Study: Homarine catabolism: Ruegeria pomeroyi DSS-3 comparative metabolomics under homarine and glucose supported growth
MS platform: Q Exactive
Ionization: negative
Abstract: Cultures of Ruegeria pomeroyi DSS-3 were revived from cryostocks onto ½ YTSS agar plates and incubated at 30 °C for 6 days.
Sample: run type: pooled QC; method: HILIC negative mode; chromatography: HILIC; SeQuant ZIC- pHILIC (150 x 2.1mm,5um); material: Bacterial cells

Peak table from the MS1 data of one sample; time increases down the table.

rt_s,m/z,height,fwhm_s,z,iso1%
104,69.0082,1.1e5,10,-,-
104,162.0777,8.7e4,7,-,-
104,190.0728,8.5e4,4,-,-
104,123.0188,8.4e4,8,-,-
104,161.0825,8.3e4,9,-,-
104,174.0776,7.9e4,9,-,-
104,165.0773,7.8e4,22,-,-
104,161.0460,7.6e4,11,-,-
104,76.9868,7.4e4,8,-,-
104,133.0397,7.3e4,9,-,-
104,200.0937,6.8e4,16,-,-
104,135.0553,6.5e4,14,-,-
104,152.0457,6.4e4,18,-,-
104,204.0885,4.9e4,18,-,-
104,135.0302,4.6e4,11,-,-
104,138.0299,4.2e4,18,-,-
104,61.0363,4.0e4,10,-,-
104,158.0715,4.0e4,16,-,-
105,333.1192,9.5e4,10,-,-
105,273.0981,4.9e4,9,-,-
106,381.0891,1.2e5,10,-,-
106,68.9945,4.9e4,6,-,-
106,157.0113,3.7e4,9,-,-
107,207.0117,1.0e5,9,-,-
108,217.0419,9.9e4,7,-,-
108,182.0454,4.5e4,6,-,-
108,375.1297,4.3e4,11,-,-
108,155.0705,3.9e4,9,-,-
108,164.0344,3.8e4,18,-,-
108,108.9951,3.5e4,42,-,-
109,164.0820,6.0e4,16,-,-
109,139.0503,3.6e4,12,-,-
110,112.9844,2.0e5,70,-,-
110,187.1334,5.5e4,10,-,-
110,182.1544,4.1e4,10,-,-
111,88.9868,3.7e4,15,-,-
112,131.0353,2.3e5,7,-,-
112,146.0715,1.3e5,8,-,-
112,172.0621,1.1e5,11,-,-
112,255.0875,8.2e4,10,-,-
112,202.0728,7.0e4,10,-,-
112,160.0509,7.0e4,13,-,-
112,119.0240,6.3e4,9,-,-
112,184.0621,5.6e4,7,-,-
112,71.0126,5.0e4,45,-,-
112,229.1443,4.9e4,8,-,-
112,110.0430,4.9e4,23,-,-
113,159.0838,2.8e5,10,1,12
113,152.0344,5.2e4,24,-,-
113,193.0499,4.1e4,9,-,-
114,224.9847,2.7e5,10,-,-
114,129.0547,1.1e5,14,-,-
114,199.0066,1.7e5,6,-,-
114,183.1020,9.9e4,10,-,-
114,117.0910,7.6e4,16,-,-
114,199.0972,5.1e4,14,-,-
114,137.0234,4.6e4,9,-,-
114,164.0457,4.3e4,19,-,-
114,227.0563,3.7e4,6,-,-
115,180.0330,1.3e5,8,-,-
115,305.1242,7.4e4,8,-,-
115,76.9868,6.4e4,11,-,-
115,104.0242,3.8e4,11,-,-
116,61.0166,1.6e5,8,-,-
116,187.0607,1.1e5,8,-,-
116,296.1422,6.2e4,15,-,-
116,169.0134,4.2e4,17,-,-
116,206.1626,4.1e4,21,-,-
117,163.0393,8.4e4,13,-,-
117,116.0342,4.7e4,26,-,-
117,226.9377,3.9e4,12,-,-
118,150.0823,5.8e4,9,-,-
118,159.1019,5.8e4,7,-,-
118,126.0298,3.6e4,18,-,-
119,138.0187,2.4e5,9,-,-
119,171.0113,2.0e5,7,-,-
119,157.0861,1.0e5,23,-,-
119,164.0345,7.0e4,13,-,-
119,125.0757,7.0e4,8,-,-
120,169.0658,1.7e5,7,-,-
120,148.0697,1.6e5,11,-,-
120,325.1844,6.1e4,46,-,-
120,112.0392,4.3e4,7,-,-
121,131.0703,1.5e5,7,-,-
121,373.0811,6.3e4,9,-,-
121,183.0816,4.8e4,8,-,-
122,146.0238,1.1e5,12,-,-
123,213.0434,7.9e4,6,-,-
123,135.0554,3.8e4,13,-,-
123,128.0091,3.7e4,12,-,-
124,173.1175,7.2e4,9,-,-
124,195.0816,4.1e4,6,-,-
125,135.0441,1.5e5,7,-,-
125,213.0737,1.4e5,6,-,-
125,150.0490,7.2e4,9,-,-
125,363.1297,6.9e4,9,-,-
125,297.0282,6.4e4,5,-,-
125,61.0038,6.3e4,24,-,-
125,118.0036,3.6e4,9,-,-
126,153.0709,4.4e4,9,-,-
